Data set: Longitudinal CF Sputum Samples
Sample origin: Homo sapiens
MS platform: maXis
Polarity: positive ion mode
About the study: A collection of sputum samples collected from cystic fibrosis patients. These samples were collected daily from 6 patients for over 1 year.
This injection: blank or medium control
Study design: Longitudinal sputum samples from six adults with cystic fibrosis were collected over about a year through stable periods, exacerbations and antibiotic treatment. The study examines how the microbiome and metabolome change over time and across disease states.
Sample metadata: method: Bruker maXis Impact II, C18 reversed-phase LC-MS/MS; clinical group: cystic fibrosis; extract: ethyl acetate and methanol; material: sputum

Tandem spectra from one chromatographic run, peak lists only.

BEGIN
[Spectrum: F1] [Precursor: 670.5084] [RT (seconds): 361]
"Ion m/z","intensity"
"300.296","105"
"347.118","74"
"355.717","76"
"362.929","67"
"372.950","67"
"432.373","139"
"433.374","65"
"476.407","107"
"519.692","84"
"520.417","109"
"611.853","61"
"622.029","292"
"623.012","116"
"670.508","999"
END

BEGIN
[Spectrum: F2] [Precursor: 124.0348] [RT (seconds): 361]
"Ion m/z","intensity"
"88.024","110"
"98.069","233"
"102.055","264"
"111.026","417"
"112.036","221"
"113.961","227"
"124.037","999"
END

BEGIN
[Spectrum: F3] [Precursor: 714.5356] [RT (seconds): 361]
"Ion m/z","intensity"
"233.177","42"
"240.267","71"
"388.343","116"
"432.372","80"
"476.393","79"
"477.391","53"
"508.922","47"
"517.850","51"
"520.411","53"
"521.427","54"
"612.621","47"
"624.735","44"
"636.844","61"
"714.539","999"
END

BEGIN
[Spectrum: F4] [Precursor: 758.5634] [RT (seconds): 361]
"Ion m/z","intensity"
"212.229","39"
"213.224","44"
"234.165","41"
"328.968","44"
"390.856","47"
"432.337","52"
"432.363","89"
"476.395","65"
"520.417","41"
"597.768","43"
"608.475","41"
"669.024","43"
"677.975","47"
"758.560","999"
END

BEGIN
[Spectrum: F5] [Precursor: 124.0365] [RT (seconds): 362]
"Ion m/z","intensity"
"81.041","212"
"83.059","165"
"84.056","165"
"98.021","192"
"101.004","79"
"108.031","172"
"110.925","165"
"117.956","79"
"124.036","999"
END

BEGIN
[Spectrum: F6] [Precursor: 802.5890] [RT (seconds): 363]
"Ion m/z","intensity"
"240.268","58"
"241.269","43"
"308.202","64"
"432.367","64"
"476.391","83"
"521.434","57"
"548.780","43"
"564.455","68"
"565.451","54"
"583.941","50"
"609.469","57"
"652.530","46"
"799.512","50"
"802.588","999"
END

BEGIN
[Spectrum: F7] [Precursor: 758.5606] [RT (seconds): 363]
"Ion m/z","intensity"
"129.054","45"
"227.007","46"
"240.100","61"
"406.152","59"
"422.844","61"
"424.840","59"
"432.374","91"
"450.807","45"
"476.395","168"
"520.445","66"
"543.737","61"
"548.875","50"
"694.103","91"
"758.560","999"
END

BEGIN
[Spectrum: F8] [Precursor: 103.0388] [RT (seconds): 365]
"Ion m/z","intensity"
"84.955","138"
"85.028","69"
"88.024","493"
"88.083","96"
"97.027","837"
"97.111","50"
"103.039","999"
END

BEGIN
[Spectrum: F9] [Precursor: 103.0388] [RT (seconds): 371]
"Ion m/z","intensity"
"79.016","83"
"84.936","67"
"84.959","45"
"85.028","69"
"88.024","275"
"89.016","80"
"97.027","983"
"99.948","48"
"103.037","999"
END

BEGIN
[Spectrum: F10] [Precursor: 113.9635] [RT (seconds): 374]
"Ion m/z","intensity"
"90.940","123"
"97.027","152"
"100.942","87"
"103.030","217"
"108.958","138"
"111.028","181"
"112.016","174"
"113.963","999"
END

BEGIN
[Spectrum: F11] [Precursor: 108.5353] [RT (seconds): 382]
"Ion m/z","intensity"
"81.031","216"
"87.005","519"
"95.013","248"
"96.007","264"
"97.027","631"
"106.032","999"
END

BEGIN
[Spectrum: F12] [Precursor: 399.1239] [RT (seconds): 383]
"Ion m/z","intensity"
"157.067","200"
"213.056","703"
"214.060","129"
"243.150","46"
"244.007","44"
"252.151","44"
"260.146","39"
"274.038","46"
"284.940","54"
"285.961","44"
"369.006","40"
"390.096","40"
"397.146","58"
"399.122","999"
END
